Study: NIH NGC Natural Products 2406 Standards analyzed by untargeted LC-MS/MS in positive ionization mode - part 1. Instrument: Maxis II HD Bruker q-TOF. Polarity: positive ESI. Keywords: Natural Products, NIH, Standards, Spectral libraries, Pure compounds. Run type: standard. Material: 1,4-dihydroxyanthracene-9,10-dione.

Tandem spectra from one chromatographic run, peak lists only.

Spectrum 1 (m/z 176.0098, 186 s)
<peaks>
(69.986, 5)
(77.001, 11)
(77.987, 4)
(78.013, 3)
(86.004, 22)
(86.990, 9)
(88.000, 3)
(91.055, 2)
(95.009, 100)
(95.998, 14)
(96.999, 3)
(97.962, 4)
(104.015, 67)
(109.987, 12)
(116.006, 53)
(116.993, 2)
(124.985, 3)
(125.011, 10)
(137.930, 2)
(146.009, 11)
(147.006, 3)
</peaks>

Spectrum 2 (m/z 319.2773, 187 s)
<peaks>
(84.959, 100)
(85.968, 8)
(92.054, 9)
(96.044, 6)
(102.971, 13)
(105.071, 7)
(106.068, 12)
(107.078, 6)
(117.022, 4)
(117.073, 11)
(118.985, 6)
(120.981, 6)
(130.079, 5)
(134.976, 6)
(136.973, 4)
(152.989, 6)
(159.840, 4)
(162.127, 8)
(162.973, 52)
(163.020, 6)
(166.050, 4)
(171.005, 10)
(180.139, 38)
(180.987, 37)
(189.139, 15)
(198.998, 33)
(200.992, 5)
(203.030, 7)
(203.103, 5)
(234.048, 4)
(240.986, 19)
(242.276, 5)
(247.070, 5)
(263.215, 47)
(264.215, 11)
(319.278, 41)
</peaks>

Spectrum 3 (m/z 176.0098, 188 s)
<peaks>
(77.000, 10)
(79.019, 6)
(80.894, 2)
(86.005, 7)
(87.003, 10)
(92.022, 11)
(94.988, 6)
(95.010, 100)
(95.999, 11)
(97.997, 8)
(98.995, 10)
(101.006, 5)
(103.874, 5)
(104.015, 43)
(105.004, 8)
(107.000, 23)
(108.996, 10)
(109.022, 6)
(116.006, 64)
(125.012, 40)
(130.066, 6)
(136.956, 5)
(137.000, 6)
(146.006, 7)
</peaks>

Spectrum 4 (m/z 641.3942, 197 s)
<peaks>
(81.033, 21)
(81.070, 13)
(95.084, 18)
(105.071, 30)
(113.060, 18)
(119.084, 11)
(121.066, 24)
(121.101, 13)
(125.024, 16)
(147.044, 13)
(149.060, 24)
(153.019, 19)
(153.060, 13)
(155.086, 13)
(161.094, 11)
(165.053, 16)
(167.072, 26)
(179.075, 25)
(195.068, 21)
(197.083, 96)
(211.077, 11)
(225.078, 55)
(229.088, 100)
(230.090, 19)
(247.097, 63)
(263.126, 15)
(265.105, 50)
(275.243, 20)
(283.112, 14)
(301.128, 16)
(305.247, 27)
(309.136, 11)
(413.187, 48)
(501.321, 11)
(587.366, 16)
(605.396, 15)
</peaks>

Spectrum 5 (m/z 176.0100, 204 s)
<peaks>
(73.982, 3)
(76.997, 8)
(86.002, 19)
(86.989, 12)
(87.997, 6)
(95.009, 100)
(95.134, 2)
(95.999, 11)
(99.989, 6)
(104.014, 46)
(105.001, 4)
(107.001, 9)
(109.988, 4)
(116.006, 40)
(117.999, 8)
(118.991, 6)
(125.012, 25)
(145.880, 4)
(145.979, 3)
(146.008, 11)
</peaks>

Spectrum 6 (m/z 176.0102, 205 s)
<peaks>
(74.974, 4)
(77.990, 5)
(78.997, 5)
(86.004, 18)
(86.991, 7)
(95.009, 100)
(95.997, 8)
(97.002, 4)
(98.013, 3)
(102.953, 3)
(103.937, 4)
(104.013, 55)
(116.006, 8)
(118.002, 4)
(118.992, 3)
(125.010, 6)
(126.007, 3)
(146.008, 7)
(173.956, 3)
</peaks>

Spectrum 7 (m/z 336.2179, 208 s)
<peaks>
(119.958, 18)
(125.059, 4)
(137.949, 9)
(155.984, 8)
(197.974, 10)
(215.985, 3)
(232.948, 5)
(271.204, 4)
(283.021, 4)
(287.084, 5)
(336.216, 100)
</peaks>

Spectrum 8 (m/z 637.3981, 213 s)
<peaks>
(107.088, 19)
(109.100, 27)
(135.043, 17)
(149.059, 18)
(151.038, 22)
(151.073, 17)
(153.053, 22)
(157.103, 14)
(159.087, 14)
(161.009, 13)
(161.096, 18)
(166.068, 25)
(167.072, 37)
(186.145, 16)
(201.093, 16)
(205.085, 15)
(227.116, 17)
(239.055, 20)
(245.083, 15)
(263.099, 38)
(265.109, 100)
(282.112, 21)
(283.118, 29)
(287.240, 17)
(290.266, 22)
(293.106, 15)
(305.249, 14)
(331.157, 27)
(334.232, 14)
(375.155, 14)
(409.186, 19)
(551.335, 16)
(557.282, 19)
(557.366, 26)
(582.291, 15)
(587.364, 38)
</peaks>

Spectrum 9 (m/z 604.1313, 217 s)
<peaks>
(107.084, 6)
(119.089, 6)
(121.067, 5)
(147.082, 6)
(159.084, 5)
(161.058, 4)
(163.114, 4)
(165.053, 4)
(167.065, 4)
(187.079, 7)
(229.084, 5)
(249.055, 83)
(250.060, 22)
(265.106, 11)
(277.051, 9)
(291.072, 20)
(292.073, 11)
(293.075, 4)
(297.032, 6)
(306.003, 5)
(306.040, 84)
(307.044, 11)
(314.055, 17)
(315.043, 44)
(316.048, 5)
(321.070, 4)
(323.053, 7)
(330.069, 25)
(353.036, 20)
(371.045, 75)
(372.057, 12)
(451.084, 9)
(458.094, 100)
(459.100, 19)
(569.350, 11)
(587.365, 12)
</peaks>

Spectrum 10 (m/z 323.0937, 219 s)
<peaks>
(120.077, 1)
(144.025, 2)
(161.020, 3)
(165.021, 2)
(175.041, 2)
(181.066, 3)
(182.044, 2)
(195.086, 3)
(197.068, 2)
(209.059, 4)
(221.031, 2)
(221.059, 3)
(223.076, 2)
(237.058, 14)
(250.071, 3)
(251.074, 2)
(252.077, 2)
(261.058, 2)
(264.044, 4)
(265.052, 5)
(277.050, 17)
(278.055, 12)
(279.066, 20)
(280.017, 2)
(280.074, 12)
(287.171, 2)
(292.031, 10)
(293.047, 4)
(307.061, 73)
(308.068, 63)
(309.075, 8)
(310.047, 6)
(323.094, 100)
</peaks>

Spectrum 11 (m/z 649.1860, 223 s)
<peaks>
(98.027, 9)
(137.075, 18)
(144.088, 13)
(149.013, 9)
(149.056, 8)
(163.061, 9)
(173.085, 18)
(195.096, 8)
(211.019, 11)
(221.135, 9)
(222.222, 8)
(233.086, 10)
(236.129, 12)
(247.096, 12)
(268.229, 12)
(273.088, 12)
(277.091, 8)
(278.059, 9)
(291.070, 17)
(303.998, 10)
(313.176, 17)
(315.068, 12)
(317.225, 10)
(338.183, 11)
(339.683, 8)
(357.116, 100)
(357.234, 21)
(358.113, 13)
(411.276, 10)
(423.099, 12)
(469.194, 10)
(546.278, 15)
(595.376, 8)
(619.346, 10)
(631.373, 16)
(640.853, 11)
</peaks>

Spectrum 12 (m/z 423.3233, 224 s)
<peaks>
(81.068, 4)
(91.056, 5)
(95.086, 5)
(97.099, 4)
(107.088, 11)
(108.059, 9)
(123.042, 11)
(125.065, 4)
(126.042, 5)
(137.096, 5)
(150.054, 6)
(150.089, 4)
(153.090, 4)
(161.098, 5)
(175.161, 6)
(177.165, 4)
(203.144, 21)
(205.163, 12)
(206.076, 4)
(212.149, 4)
(220.173, 6)
(262.191, 6)
(276.232, 30)
(277.238, 8)
(278.250, 7)
(288.232, 4)
(304.229, 50)
(305.230, 5)
(322.245, 10)
(331.242, 5)
(332.226, 6)
(333.234, 5)
(350.232, 100)
(351.240, 17)
(405.313, 27)
(423.327, 12)
</peaks>

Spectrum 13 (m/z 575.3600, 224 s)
<peaks>
(109.069, 9)
(121.066, 14)
(121.101, 8)
(135.082, 8)
(135.117, 6)
(145.102, 14)
(159.082, 12)
(159.116, 12)
(161.060, 6)
(163.034, 7)
(163.118, 9)
(177.053, 18)
(179.068, 6)
(182.058, 6)
(185.134, 6)
(187.074, 16)
(193.053, 8)
(205.088, 10)
(205.196, 6)
(207.071, 10)
(217.088, 6)
(233.082, 27)
(237.115, 6)
(239.060, 6)
(251.092, 100)
(252.095, 7)
(269.109, 9)
(279.087, 18)
(287.130, 6)
(289.245, 11)
(299.210, 8)
(350.149, 8)
(379.264, 7)
(539.336, 13)
(542.337, 6)
(557.360, 7)
</peaks>

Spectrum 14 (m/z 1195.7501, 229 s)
<peaks>
(125.061, 5)
(145.101, 6)
(149.060, 5)
(153.055, 7)
(167.071, 19)
(173.097, 5)
(193.195, 4)
(203.071, 5)
(217.084, 5)
(219.100, 4)
(221.080, 5)
(229.088, 4)
(235.096, 4)
(237.111, 4)
(247.097, 18)
(263.091, 11)
(264.101, 6)
(265.108, 100)
(266.112, 16)
(281.103, 16)
(282.110, 7)
(283.120, 25)
(289.254, 11)
(293.106, 4)
(361.166, 5)
(379.175, 9)
(535.346, 5)
(541.358, 6)
(542.360, 5)
(553.356, 20)
(554.361, 8)
(571.366, 37)
(572.367, 9)
(589.378, 83)
(590.381, 22)
(605.372, 4)
</peaks>

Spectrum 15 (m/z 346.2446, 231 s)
<peaks>
(74.094, 5)
(79.022, 11)
(79.054, 13)
(81.073, 9)
(83.080, 5)
(84.045, 26)
(91.063, 11)
(93.066, 9)
(111.080, 10)
(123.115, 6)
(131.085, 5)
(138.870, 13)
(140.106, 9)
(149.115, 11)
(151.151, 7)
(166.159, 5)
(178.088, 5)
(184.137, 8)
(206.194, 4)
(250.213, 7)
(268.184, 11)
(268.230, 100)
(269.233, 28)
</peaks>

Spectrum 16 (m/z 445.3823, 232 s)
<peaks>
(136.063, 2)
(148.073, 3)
(189.127, 2)
(202.163, 2)
(231.152, 2)
(244.170, 2)
(245.162, 3)
(263.214, 2)
(272.238, 3)
(289.231, 3)
(290.243, 5)
(301.228, 7)
(305.224, 5)
(315.245, 6)
(316.225, 5)
(317.259, 4)
(333.251, 4)
(371.310, 15)
(372.312, 4)
(389.271, 7)
(389.318, 100)
(390.320, 21)
(445.382, 62)
</peaks>

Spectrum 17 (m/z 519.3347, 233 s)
<peaks>
(81.070, 16)
(83.049, 8)
(93.070, 24)
(95.047, 9)
(95.086, 24)
(105.069, 18)
(107.080, 10)
(109.103, 8)
(119.083, 12)
(121.063, 20)
(121.100, 16)
(122.070, 14)
(131.084, 16)
(135.047, 8)
(141.016, 15)
(149.060, 15)
(155.071, 12)
(163.115, 8)
(163.154, 8)
(166.061, 11)
(167.071, 100)
(168.074, 20)
(175.080, 7)
(189.067, 9)
(195.064, 47)
(211.057, 16)
(212.068, 12)
(213.077, 10)
(219.101, 12)
(231.105, 9)
(231.221, 8)
(261.255, 7)
(263.125, 7)
(271.240, 26)
(289.253, 12)
(483.313, 22)
</peaks>

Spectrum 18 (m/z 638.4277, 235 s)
<peaks>
(83.047, 42)
(101.022, 34)
(109.100, 17)
(111.042, 22)
(119.086, 20)
(121.100, 17)
(129.056, 25)
(131.084, 19)
(133.102, 15)
(137.062, 19)
(143.031, 51)
(147.113, 15)
(153.019, 17)
(155.068, 16)
(167.036, 26)
(167.070, 16)
(171.111, 16)
(179.036, 34)
(179.070, 35)
(185.045, 37)
(193.052, 25)
(203.074, 22)
(207.068, 18)
(221.047, 29)
(235.095, 31)
(239.054, 76)
(247.102, 29)
(253.068, 16)
(257.066, 25)
(259.247, 21)
(265.117, 21)
(271.079, 25)
(281.107, 20)
(289.092, 100)
(290.097, 24)
(339.149, 17)
</peaks>

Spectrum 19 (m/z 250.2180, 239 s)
<peaks>
(79.054, 10)
(81.069, 3)
(82.026, 3)
(82.067, 5)
(92.055, 3)
(92.859, 4)
(96.047, 9)
(98.060, 6)
(98.098, 3)
(105.074, 5)
(107.049, 21)
(110.061, 4)
(110.098, 10)
(111.071, 3)
(124.075, 100)
(125.076, 4)
(126.088, 3)
(135.117, 3)
(139.098, 5)
(192.150, 3)
(194.154, 6)
(250.218, 65)
</peaks>

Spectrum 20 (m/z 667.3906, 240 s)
<peaks>
(83.048, 17)
(95.088, 31)
(107.091, 19)
(111.045, 25)
(119.084, 27)
(129.053, 27)
(133.101, 100)
(135.119, 20)
(145.103, 25)
(147.112, 47)
(149.059, 16)
(155.072, 52)
(159.115, 41)
(160.087, 16)
(166.061, 16)
(179.032, 20)
(179.182, 19)
(183.069, 15)
(187.108, 21)
(189.175, 16)
(221.082, 65)
(222.079, 19)
(229.117, 22)
(239.056, 18)
(245.226, 18)
(250.216, 50)
(257.065, 47)
(259.241, 97)
(260.245, 27)
(307.117, 35)
(315.313, 17)
(341.297, 18)
(379.171, 20)
(395.298, 22)
(451.420, 21)
(571.365, 24)
</peaks>

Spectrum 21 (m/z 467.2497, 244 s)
<peaks>
(107.053, 6)
(109.065, 7)
(135.044, 12)
(136.052, 6)
(150.068, 10)
(151.075, 79)
(161.098, 5)
(164.081, 16)
(165.087, 7)
(166.061, 5)
(168.182, 9)
(181.087, 36)
(182.085, 8)
(189.122, 8)
(193.121, 7)
(194.093, 12)
(210.226, 9)
(212.125, 11)
(220.142, 7)
(221.115, 6)
(221.153, 23)
(221.212, 7)
(239.223, 7)
(251.163, 24)
(270.035, 5)
(276.159, 9)
(283.169, 5)
(340.102, 11)
(389.234, 100)
(389.316, 4)
(390.240, 12)
(412.317, 7)
(433.293, 7)
(449.337, 7)
</peaks>

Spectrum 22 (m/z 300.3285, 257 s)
<peaks>
(93.068, 7)
(107.087, 11)
(109.062, 6)
(109.100, 8)
(121.087, 5)
(135.104, 8)
(149.132, 17)
(152.931, 8)
(205.192, 20)
(222.226, 4)
(223.077, 33)
(300.328, 100)
</peaks>

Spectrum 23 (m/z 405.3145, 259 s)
<peaks>
(72.029, 11)
(79.061, 11)
(93.057, 14)
(185.127, 8)
(189.087, 12)
(206.119, 10)
(211.899, 11)
(230.155, 7)
(234.150, 8)
(248.170, 10)
(282.276, 8)
(300.941, 10)
(302.710, 6)
(304.101, 10)
(304.228, 100)
(305.231, 37)
(310.311, 5)
(327.138, 6)
(327.270, 10)
(331.178, 9)
(331.239, 45)
(332.238, 27)
(387.215, 5)
(388.321, 13)
(389.207, 7)
(405.309, 43)
</peaks>

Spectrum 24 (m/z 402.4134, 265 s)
<peaks>
(191.168, 4)
(204.174, 3)
(205.180, 3)
(218.193, 7)
(246.226, 2)
(262.251, 2)
(288.273, 2)
(346.350, 79)
(347.352, 14)
(402.411, 100)
</peaks>

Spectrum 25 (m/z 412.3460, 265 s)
<peaks>
(83.087, 3)
(109.104, 5)
(127.112, 4)
(128.076, 3)
(142.121, 4)
(149.130, 2)
(156.103, 8)
(212.168, 2)
(240.116, 2)
(240.235, 11)
(250.221, 3)
(252.235, 28)
(268.230, 100)
(269.235, 9)
(284.222, 2)
(286.242, 2)
(295.224, 3)
(394.329, 2)
</peaks>

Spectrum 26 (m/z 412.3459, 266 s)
<peaks>
(81.032, 3)
(83.013, 3)
(93.071, 2)
(95.086, 7)
(97.034, 3)
(97.063, 2)
(107.089, 2)
(109.100, 3)
(110.104, 3)
(117.069, 3)
(127.112, 10)
(128.110, 3)
(149.133, 4)
(151.150, 3)
(154.121, 3)
(156.103, 5)
(167.146, 3)
(169.158, 2)
(170.057, 2)
(170.159, 2)
(195.139, 7)
(222.225, 2)
(240.235, 11)
(250.212, 5)
(252.233, 4)
(268.228, 100)
(269.230, 10)
(270.205, 4)
(270.235, 4)
(286.240, 5)
</peaks>

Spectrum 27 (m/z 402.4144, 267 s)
<peaks>
(81.055, 4)
(85.987, 6)
(120.084, 7)
(147.046, 4)
(148.119, 7)
(152.990, 4)
(170.063, 4)
(191.167, 3)
(192.177, 10)
(204.137, 5)
(204.173, 12)
(205.175, 4)
(218.151, 4)
(218.191, 4)
(246.234, 4)
(260.239, 3)
(275.249, 3)
(276.268, 4)
(282.118, 3)
(313.985, 5)
(316.080, 4)
(332.217, 9)
(338.281, 5)
(346.299, 11)
(346.348, 82)
(347.353, 25)
(402.410, 100)
</peaks>

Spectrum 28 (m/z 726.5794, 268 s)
<peaks>
(219.148, 1)
(261.197, 1)
(263.235, 1)
(279.209, 2)
(303.214, 1)
(317.219, 2)
(389.317, 5)
(390.321, 1)
(397.328, 2)
(401.325, 1)
(425.319, 4)
(443.327, 1)
(445.387, 1)
(453.315, 2)
(454.313, 1)
(509.413, 3)
(510.409, 1)
(523.430, 5)
(524.434, 2)
(526.396, 2)
(533.414, 1)
(551.425, 7)
(552.429, 3)
(553.444, 3)
(569.430, 4)
(579.417, 1)
(580.412, 1)
(583.480, 2)
(597.433, 2)
(625.492, 3)
(626.497, 2)
(652.509, 10)
(653.497, 11)
(654.505, 3)
(708.579, 2)
(726.585, 100)
</peaks>

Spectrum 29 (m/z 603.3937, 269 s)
<peaks>
(97.030, 18)
(105.070, 21)
(107.086, 26)
(125.025, 28)
(135.098, 27)
(141.052, 25)
(145.100, 19)
(149.057, 29)
(151.039, 42)
(159.095, 17)
(159.120, 24)
(166.059, 24)
(179.030, 19)
(179.070, 30)
(179.180, 21)
(181.052, 17)
(217.090, 20)
(236.103, 17)
(237.090, 17)
(237.123, 24)
(260.192, 19)
(281.093, 39)
(303.263, 35)
(336.178, 50)
(337.180, 33)
(337.237, 17)
(460.354, 19)
(523.335, 100)
(524.335, 23)
(530.413, 20)
(535.334, 24)
(541.327, 38)
(541.360, 88)
(542.371, 39)
(553.365, 46)
(571.376, 25)
</peaks>

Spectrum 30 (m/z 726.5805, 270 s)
<peaks>
(261.199, 1)
(263.212, 2)
(279.209, 3)
(289.230, 2)
(317.223, 3)
(317.263, 3)
(343.237, 1)
(359.273, 1)
(373.287, 2)
(389.320, 5)
(397.324, 2)
(401.323, 1)
(425.321, 4)
(427.295, 2)
(428.306, 2)
(453.306, 2)
(509.408, 2)
(523.430, 4)
(526.403, 2)
(551.432, 6)
(552.432, 2)
(553.443, 2)
(569.431, 3)
(570.436, 1)
(579.414, 2)
(597.424, 5)
(598.437, 2)
(625.493, 4)
(626.488, 2)
(634.479, 1)
(652.506, 4)
(653.494, 16)
(654.502, 5)
(708.573, 8)
(709.575, 4)
(726.585, 100)
</peaks>

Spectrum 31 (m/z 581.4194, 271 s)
<peaks>
(85.028, 8)
(100.040, 9)
(109.100, 15)
(114.092, 10)
(121.064, 8)
(123.078, 5)
(125.024, 6)
(125.096, 6)
(127.110, 8)
(135.047, 8)
(148.052, 6)
(156.140, 7)
(161.057, 7)
(167.146, 6)
(177.093, 7)
(182.081, 6)
(184.106, 8)
(188.091, 6)
(195.101, 8)
(196.144, 5)
(222.111, 8)
(234.185, 5)
(240.196, 24)
(240.231, 12)
(250.180, 6)
(268.229, 100)
(269.228, 28)
(296.187, 83)
(296.226, 6)
(297.194, 9)
(314.195, 35)
(315.194, 5)
(455.299, 5)
(464.334, 5)
(507.343, 7)
(581.417, 79)
</peaks>

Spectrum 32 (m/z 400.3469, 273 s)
<peaks>
(74.096, 5)
(84.017, 28)
(85.030, 8)
(85.049, 10)
(100.039, 24)
(109.027, 8)
(114.056, 13)
(115.062, 6)
(119.044, 12)
(122.941, 8)
(128.099, 14)
(157.111, 100)
(167.140, 12)
(170.961, 12)
(186.112, 8)
(222.037, 10)
(242.205, 7)
(268.230, 9)
(284.215, 12)
(322.241, 9)
</peaks>

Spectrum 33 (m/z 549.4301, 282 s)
<peaks>
(109.100, 19)
(117.071, 10)
(119.086, 24)
(124.038, 14)
(129.071, 36)
(131.086, 22)
(143.085, 14)
(147.124, 12)
(157.104, 12)
(177.101, 12)
(180.101, 23)
(183.078, 13)
(205.161, 18)
(231.137, 14)
(245.124, 10)
(252.238, 12)
(276.231, 26)
(286.216, 28)
(287.230, 13)
(304.235, 33)
(329.250, 13)
(331.260, 27)
(332.223, 33)
(333.230, 12)
(357.242, 17)
(358.263, 19)
(359.258, 10)
(412.314, 10)
(414.303, 15)
(414.337, 81)
(430.335, 50)
(432.347, 10)
(458.327, 100)
(459.345, 25)
(531.416, 67)
(532.419, 25)
</peaks>

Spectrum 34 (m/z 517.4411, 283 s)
<peaks>
(95.083, 6)
(105.070, 13)
(111.043, 6)
(136.062, 7)
(145.081, 9)
(148.002, 7)
(184.125, 16)
(186.091, 7)
(195.875, 11)
(205.145, 10)
(206.164, 6)
(220.995, 7)
(230.152, 14)
(232.168, 7)
(240.199, 19)
(244.169, 11)
(253.203, 9)
(256.189, 11)
(258.234, 7)
(282.107, 6)
(290.253, 7)
(302.258, 11)
(303.308, 9)
(316.229, 7)
(317.153, 8)
(324.244, 7)
(327.267, 8)
(341.374, 7)
(342.283, 59)
(398.345, 91)
(399.351, 40)
(400.361, 100)
(401.365, 33)
(416.356, 25)
(499.424, 9)
(517.440, 26)
</peaks>

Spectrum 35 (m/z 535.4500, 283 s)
<peaks>
(74.097, 3)
(91.055, 3)
(95.089, 4)
(105.069, 16)
(107.051, 4)
(119.085, 4)
(121.065, 4)
(121.097, 4)
(139.111, 4)
(163.072, 5)
(166.124, 3)
(189.168, 5)
(203.142, 8)
(204.175, 4)
(205.161, 6)
(217.158, 5)
(233.156, 6)
(278.243, 4)
(304.227, 5)
(315.271, 15)
(318.289, 3)
(334.239, 68)
(335.242, 8)
(343.267, 10)
(345.278, 4)
(398.345, 3)
(409.309, 4)
(416.319, 3)
(416.351, 6)
(417.355, 3)
(444.353, 10)
(462.361, 100)
(463.364, 22)
(517.442, 14)
(518.445, 3)
(535.452, 33)
</peaks>

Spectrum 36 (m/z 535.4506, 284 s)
<peaks>
(91.057, 7)
(93.071, 7)
(107.046, 10)
(109.066, 7)
(109.103, 12)
(117.071, 14)
(121.100, 8)
(123.116, 11)
(157.104, 9)
(174.134, 8)
(203.140, 12)
(205.156, 24)
(209.116, 8)
(217.156, 19)
(221.168, 8)
(239.217, 7)
(250.193, 8)
(260.159, 10)
(276.237, 14)
(278.248, 19)
(325.236, 8)
(334.239, 75)
(335.199, 8)
(336.233, 8)
(343.265, 23)
(345.281, 7)
(391.298, 7)
(409.304, 20)
(410.309, 14)
(444.350, 10)
(462.267, 10)
(462.308, 8)
(462.358, 100)
(463.360, 30)
(485.306, 7)
(535.448, 42)
</peaks>

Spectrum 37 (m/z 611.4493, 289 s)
<peaks>
(74.094, 9)
(91.055, 6)
(127.112, 8)
(203.148, 6)
(232.172, 21)
(257.179, 9)
(260.154, 8)
(261.145, 6)
(288.232, 36)
(289.233, 5)
(290.246, 8)
(315.270, 10)
(316.223, 6)
(318.207, 7)
(334.249, 6)
(342.280, 8)
(343.266, 21)
(358.277, 19)
(359.260, 16)
(360.271, 11)
(361.275, 7)
(386.344, 8)
(389.313, 49)
(390.325, 6)
(398.343, 48)
(399.347, 9)
(414.334, 100)
(415.339, 13)
(432.345, 5)
(442.335, 34)
(460.342, 64)
(461.354, 12)
(515.424, 62)
(516.423, 16)
(533.430, 31)
(534.448, 5)
</peaks>

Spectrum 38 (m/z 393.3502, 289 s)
<peaks>
(79.058, 13)
(83.049, 14)
(84.042, 17)
(98.048, 9)
(103.053, 11)
(109.068, 11)
(109.101, 9)
(110.060, 9)
(124.073, 7)
(128.144, 11)
(140.107, 30)
(152.151, 14)
(166.159, 49)
(167.143, 18)
(169.138, 11)
(170.153, 10)
(180.130, 8)
(187.133, 9)
(194.154, 67)
(195.155, 15)
(224.171, 8)
(226.208, 8)
(250.218, 19)
(252.027, 7)
(253.228, 8)
(265.226, 15)
(267.242, 24)
(277.279, 7)
(292.265, 77)
(294.283, 11)
(320.256, 100)
(321.257, 11)
(331.874, 10)
(336.174, 10)
(341.081, 8)
(393.347, 46)
</peaks>

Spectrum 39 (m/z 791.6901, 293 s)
<peaks>
(84.044, 23)
(93.070, 4)
(94.073, 5)
(95.086, 19)
(107.085, 11)
(112.076, 4)
(117.074, 3)
(122.108, 5)
(123.116, 7)
(125.059, 4)
(125.125, 4)
(127.112, 5)
(128.106, 82)
(140.106, 92)
(141.107, 4)
(143.090, 3)
(149.128, 13)
(167.146, 5)
(194.154, 4)
(195.146, 4)
(212.161, 6)
(229.183, 3)
(233.194, 3)
(250.216, 11)
(252.228, 3)
(260.213, 4)
(268.229, 94)
(269.231, 28)
(279.266, 4)
(379.288, 3)
(396.346, 100)
(397.355, 28)
(398.347, 3)
(559.338, 5)
(718.514, 3)
(747.527, 5)
</peaks>

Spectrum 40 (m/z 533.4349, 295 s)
<peaks>
(84.047, 9)
(109.101, 10)
(111.045, 7)
(121.099, 7)
(129.073, 15)
(140.106, 32)
(144.153, 7)
(149.130, 7)
(189.167, 7)
(195.136, 9)
(203.145, 11)
(205.161, 11)
(211.115, 8)
(229.155, 9)
(245.160, 7)
(266.211, 80)
(267.202, 9)
(268.230, 100)
(315.273, 11)
(316.275, 18)
(333.286, 7)
(343.270, 17)
(359.261, 20)
(361.264, 7)
(386.349, 14)
(404.351, 11)
(414.340, 11)
(416.299, 10)
(416.349, 17)
(432.350, 24)
(442.327, 10)
(460.344, 48)
(461.351, 20)
(515.425, 35)
(516.426, 10)
(533.436, 48)
</peaks>
